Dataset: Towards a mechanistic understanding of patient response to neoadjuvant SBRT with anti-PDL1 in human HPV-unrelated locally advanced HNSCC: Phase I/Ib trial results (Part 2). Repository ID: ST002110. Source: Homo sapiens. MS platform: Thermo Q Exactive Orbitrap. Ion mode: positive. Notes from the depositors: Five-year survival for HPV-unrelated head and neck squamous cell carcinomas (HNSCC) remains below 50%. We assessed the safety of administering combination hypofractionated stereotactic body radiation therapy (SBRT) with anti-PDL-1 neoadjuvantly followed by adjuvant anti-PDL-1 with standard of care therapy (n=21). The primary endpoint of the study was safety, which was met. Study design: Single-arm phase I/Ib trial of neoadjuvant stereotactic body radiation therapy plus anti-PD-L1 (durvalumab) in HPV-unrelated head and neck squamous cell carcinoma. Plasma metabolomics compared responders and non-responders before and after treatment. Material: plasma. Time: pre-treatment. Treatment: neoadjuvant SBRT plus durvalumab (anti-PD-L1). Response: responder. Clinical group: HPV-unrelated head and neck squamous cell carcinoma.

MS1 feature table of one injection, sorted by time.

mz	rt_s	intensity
107.070	221	1.7e3
601.485	221	1.6e3
135.117	221	1.4e3
763.595	221	1.3e3
149.082	222	6.3e3
795.574	222	4.5e3
772.524	222	2.3e3
837.619	222	1.7e3
687.193	222	4.9e3
864.509	222	4.0e3
858.597	222	1.6e3
585.270	223	9.7e4
629.234	223	3.1e4
185.115	223	2.2e4
179.933	223	1.7e4
584.262	223	1.7e4
163.001	223	1.1e4
213.146	223	1.1e4
607.252	223	1.0e4
299.139	223	9.9e3
200.859	223	7.7e3
106.001	223	5.1e3
142.900	223	4.5e3
164.998	223	4.2e3
868.540	223	3.1e3
115.123	223	3.1e3
140.904	223	2.6e4
254.823	223	8.6e3
258.817	223	4.9e3
222.052	223	2.5e3
171.943	224	8.7e3
135.003	224	6.6e3
141.139	224	4.6e3
316.776	224	3.8e3
416.773	224	3.0e3
364.777	224	3.0e3
74.096	224	3.8e5
124.087	224	3.3e5
226.951	224	2.8e5
216.922	224	2.2e5
89.068	224	2.1e5
69.045	224	1.9e5
82.945	224	1.7e5
88.112	224	1.7e5
153.139	224	1.6e5
121.974	224	1.3e5
145.979	224	1.1e5
150.128	224	9.3e4
247.166	224	8.2e4
162.907	224	6.2e4
96.922	224	6.1e4
86.096	224	6.0e4
138.906	224	5.8e4
206.894	224	5.3e4
148.935	224	5.2e4
147.977	224	5.1e4
122.096	224	4.8e4
148.993	224	4.3e4
171.185	224	3.4e4
121.966	224	3.3e4
208.891	224	3.2e4
196.865	224	3.2e4
158.998	224	3.0e4
231.928	224	2.9e4
165.925	224	2.8e4
316.848	224	2.6e4
136.112	224	2.5e4
199.990	224	2.4e4
198.862	224	2.4e4
118.122	224	2.3e4
306.819	224	2.3e4
190.902	224	2.2e4
362.926	224	2.2e4
274.881	224	2.1e4
130.159	224	2.1e4
243.941	224	2.1e4
352.897	224	2.0e4
150.932	224	2.0e4
176.143	224	1.8e4
98.919	224	1.8e4
262.180	224	1.6e4
242.847	224	1.6e4
276.878	224	1.5e4
194.117	224	1.5e4
256.820	224	1.5e4
181.930	224	1.4e4
862.509	224	1.4e4
230.894	224	1.4e4
281.164	224	1.4e4
342.868	224	1.3e4
278.824	224	1.2e4
165.113	224	1.1e4
430.913	224	1.1e4
65.019	224	1.1e4
258.889	224	1.0e4
116.143	224	1.0e4
248.860	224	1.0e4
252.876	224	9.9e3
116.082	224	9.7e3
116.107	224	9.6e3
420.884	224	9.5e3
111.092	224	9.5e3
160.996	224	9.2e3
261.892	224	9.1e3
266.849	224	9.0e3
115.087	224	8.1e3
90.091	224	7.9e3
344.865	224	7.2e3
354.285	224	7.2e3
281.842	224	7.1e3
141.102	224	7.0e3
137.096	224	6.9e3
200.949	224	6.9e3
189.962	224	6.8e3
840.524	224	6.7e3
127.086	224	6.6e3
173.941	224	6.6e3
310.834	224	6.4e3
248.056	224	6.4e3
247.884	224	6.4e3
264.852	224	6.2e3
222.862	224	6.2e3
280.821	224	6.1e3
224.865	224	5.9e3
128.107	224	5.8e3
283.839	224	5.8e3
132.987	224	5.8e3
164.143	224	5.7e3
332.839	224	5.7e3
138.102	224	5.6e3
752.519	224	5.5e3
154.880	224	5.4e3
318.845	224	5.3e3
354.894	224	5.3e3
151.123	224	5.2e3
137.948	224	5.2e3
314.779	224	5.1e3
185.889	224	5.1e3
129.102	224	5.1e3
130.095	224	5.0e3
275.879	224	4.7e3
87.092	224	4.7e3
324.807	224	4.7e3
453.333	224	4.6e3
261.130	224	4.6e3
746.509	224	4.5e3
192.138	224	4.3e3
201.939	224	4.2e3
155.154	224	4.1e3
342.772	224	4.0e3
322.811	224	3.9e3
291.871	224	3.9e3
190.020	224	3.8e3
833.649	224	3.2e3
73.076	224	3.1e3
258.980	224	2.8e3
158.964	225	2.2e5
132.003	225	1.4e5
230.248	225	8.8e4
804.551	225	8.5e4
304.299	225	7.9e4
107.967	225	7.7e4
203.933	225	7.0e4
173.201	225	3.7e4
242.925	225	3.3e4
184.889	225	3.3e4
232.896	225	3.0e4
294.939	225	2.7e4
194.154	225	2.4e4
88.076	225	2.2e4
174.938	225	1.4e4
184.170	225	1.4e4
128.143	225	1.3e4
872.538	225	1.1e4
233.913	225	1.1e4
234.893	225	9.4e3
167.923	225	8.7e3
106.039	225	8.5e3
135.067	225	8.1e3
113.107	225	8.0e3
222.868	225	7.7e3
210.977	225	7.7e3
820.525	225	7.1e3
223.884	225	7.1e3
236.998	225	7.1e3
778.535	225	6.6e3
876.568	225	6.5e3
112.896	225	6.5e3
142.123	225	6.4e3
850.554	225	6.3e3
310.912	225	6.3e3
790.535	225	5.7e3
201.232	225	5.5e3
210.888	225	5.4e3
410.856	225	5.3e3
156.877	225	4.3e3
798.538	225	4.2e3
829.554	225	4.1e3
174.128	225	4.1e3
333.838	225	3.9e3
774.540	225	3.6e3
325.840	225	3.2e3
114.893	225	3.0e3
179.064	225	2.8e3
100.112	225	1.5e5
117.139	225	7.0e4
140.068	225	6.2e4
332.331	225	3.9e4
258.279	225	3.0e4
542.321	225	2.9e4
284.331	225	2.6e4
256.299	225	1.7e4
830.566	225	1.4e4
94.065	225	1.2e4
568.337	225	1.1e4
156.042	225	8.3e3
811.601	225	8.1e3
389.973	225	6.7e3
697.525	225	5.9e3
72.081	225	5.2e3
204.020	227	3.4e5
546.354	227	2.4e5
88.509	227	2.2e5
341.923	227	1.8e5
288.134	227	1.5e5
315.929	227	1.3e5
192.062	227	1.1e5
806.568	227	1.1e5
219.032	227	9.2e4
99.531	227	7.5e4
812.616	227	6.7e4
208.039	227	3.7e5
90.008	227	3.7e5
114.558	227	3.5e5
787.603	227	3.3e5
94.545	227	3.3e5
288.633	227	2.9e5
116.517	227	2.8e5
180.044	227	2.7e5
94.547	227	2.5e5
123.049	227	2.3e5
104.008	227	2.1e5
73.532	227	1.9e5
185.988	227	1.9e5
86.559	227	1.9e5
104.030	227	1.8e5
138.541	227	1.7e5
343.924	227	1.7e5
223.014	227	1.7e5
338.907	227	1.4e5
130.035	227	1.3e5
675.543	227	1.3e5
328.878	227	1.3e5
190.489	227	1.1e5
174.983	227	1.0e5
329.878	227	7.9e4
242.022	227	6.5e4
178.026	227	5.2e4
297.146	228	3.6e5
115.517	228	2.1e5
340.905	228	2.0e5
482.323	228	1.6e5
808.583	228	1.5e5
317.659	228	1.5e5
300.641	228	1.2e5
125.954	228	1.0e5
137.964	228	9.3e4
225.972	228	3.7e5
310.162	228	3.5e5
297.645	228	3.4e5
221.994	228	3.4e5
407.755	228	3.4e5
167.986	228	3.3e5
523.358	228	3.2e5
182.962	228	3.1e5
131.021	228	2.8e5
186.943	228	2.5e5
419.748	228	2.4e5
161.995	228	2.4e5
82.537	228	2.4e5
141.951	228	2.3e5
183.985	228	2.3e5
95.003	228	2.3e5
342.015	228	2.2e5
210.016	228	2.2e5
494.323	228	2.2e5
240.099	228	2.1e5
108.523	228	2.0e5
103.011	228	2.0e5
701.558	228	1.9e5
108.524	228	1.8e5
186.000	228	1.8e5
331.675	228	1.8e5
92.006	228	1.7e5
202.509	228	1.7e5
117.024	228	1.7e5
117.015	228	1.6e5
123.955	228	1.5e5
313.928	228	1.5e5
104.955	228	1.4e5
87.509	228	1.1e5
123.532	229	2.4e5
108.961	229	1.5e5
330.876	229	1.8e5
184.073	229	1.5e5
96.515	229	1.5e5
129.524	229	1.4e5
211.010	229	3.7e5
92.503	229	3.7e5
761.588	229	2.6e5
354.931	229	2.5e5
137.037	229	2.5e5
289.132	229	2.1e5
176.991	229	1.9e5
184.010	229	1.8e5
150.988	229	1.6e5
176.492	229	1.5e5
125.964	229	1.5e5
289.641	229	1.5e5
519.958	229	1.5e5
189.489	229	1.5e5
289.631	229	1.4e5
380.255	229	1.1e5
142.980	229	1.0e5
344.014	230	3.8e5
288.640	230	2.8e5
131.023	230	2.3e5
202.010	230	2.3e5
204.010	230	1.7e5
138.541	230	1.5e5
335.909	230	1.3e5
118.028	230	3.4e5
528.006	230	2.7e5
184.013	230	2.6e5
193.977	230	2.5e5
121.023	230	2.2e5
420.247	230	2.1e5
152.047	230	2.0e5
339.907	230	1.8e5
70.991	230	1.6e5
145.980	230	3.8e5
81.045	230	2.8e5
228.013	230	2.3e5
121.958	230	2.0e5
134.032	230	1.7e5
95.060	230	1.7e5
367.991	230	1.6e5
151.005	230	1.8e5
207.501	230	1.1e5
100.956	231	3.7e5
133.993	231	3.7e5
184.017	231	2.9e5
302.019	231	2.2e5
187.007	231	1.8e5
344.922	231	1.2e5
311.661	231	1.2e5
88.503	231	8.5e4
166.998	231	3.1e5
488.960	231	2.1e5
72.937	231	1.7e5
146.989	231	1.7e5
125.964	231	1.7e5
305.017	231	1.6e5
529.004	231	1.7e5
105.963	231	1.5e5
486.979	231	7.4e4
79.498	232	3.8e5
314.854	232	1.2e5
234.991	232	9.4e4
327.932	232	8.5e4
69.993	233	3.9e5
187.984	233	1.6e5
88.076	233	8.0e4
102.066	233	7.8e4
323.883	233	3.7e5
194.096	233	1.7e5
88.112	233	1.6e5
239.117	233	1.2e5
184.023	233	9.8e4
243.002	233	3.5e5
325.937	233	2.8e5
286.906	233	1.7e5
92.005	233	1.7e5
179.991	233	1.5e5
125.956	233	1.3e5
117.028	234	3.8e5
203.971	234	2.7e5
244.000	234	3.1e5
196.993	234	3.0e5
198.007	234	2.3e5
134.928	234	2.2e5
230.005	234	2.1e5
142.997	234	1.5e5
315.852	234	1.4e5
313.469	234	1.3e5
219.499	234	1.1e5
281.913	234	9.4e4
107.019	234	8.6e4
112.516	235	3.6e5
102.128	235	3.4e5
